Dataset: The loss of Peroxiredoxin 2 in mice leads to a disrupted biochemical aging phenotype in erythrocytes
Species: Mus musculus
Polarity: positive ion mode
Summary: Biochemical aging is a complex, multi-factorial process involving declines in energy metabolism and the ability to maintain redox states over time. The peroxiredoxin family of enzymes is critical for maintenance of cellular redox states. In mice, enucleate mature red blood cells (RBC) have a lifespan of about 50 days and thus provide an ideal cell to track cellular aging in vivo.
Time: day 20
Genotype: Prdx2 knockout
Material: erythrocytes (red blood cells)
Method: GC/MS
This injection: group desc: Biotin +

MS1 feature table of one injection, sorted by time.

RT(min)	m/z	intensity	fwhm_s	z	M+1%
15.25	128.7	7.9e4	2	-	-
15.25	339.7	6.5e4	3	-	-
15.25	205.6	1.9e5	2	-	-
15.25	203.3	1.0e5	1	-	-
15.25	96.9	8.3e4	2	-	-
15.26	205.0	1.6e5	2	-	-
15.26	295.1	9.0e4	2	1	22
15.26	416.3	7.2e4	1	-	-
15.27	132.2	9.9e4	2	-	-
15.27	385.0	6.4e4	2	1	17
15.28	249.1	1.1e5	2	-	-
15.28	131.3	1.1e5	2	-	-
15.28	163.1	1.0e5	2	-	-
15.28	149.1	1.1e5	4	-	-
15.28	204.6	8.7e4	2	-	-
15.28	55.3	7.2e4	2	-	-
15.29	132.7	1.8e5	5	-	-
15.29	268.2	7.7e4	4	-	-
15.30	413.3	6.9e4	1	-	-
15.30	165.0	6.4e4	3	-	-
15.30	267.1	2.5e5	15	-	-
15.30	134.8	7.5e4	1	-	-
15.30	285.1	7.2e4	1	-	-
15.31	117.1	1.1e5	2	-	-
15.31	428.8	1.0e5	1	-	-
15.31	248.9	9.3e4	3	-	-
15.31	266.2	8.6e4	10	-	-
15.32	400.2	7.7e4	1	-	-
15.32	176.0	7.5e4	4	-	-
15.32	96.1	2.2e5	11	-	-
15.32	221.3	1.3e5	2	-	-
15.32	71.4	8.2e4	1	-	-
15.32	129.1	8.0e4	1	-	-
15.32	117.9	6.4e4	4	-	-
15.33	251.1	1.2e5	4	-	-
15.33	328.0	8.4e4	1	-	-
15.33	252.8	6.4e4	2	-	-
15.33	269.1	9.1e4	5	-	-
15.33	194.1	7.1e4	3	-	-
15.33	430.0	1.1e5	2	-	-
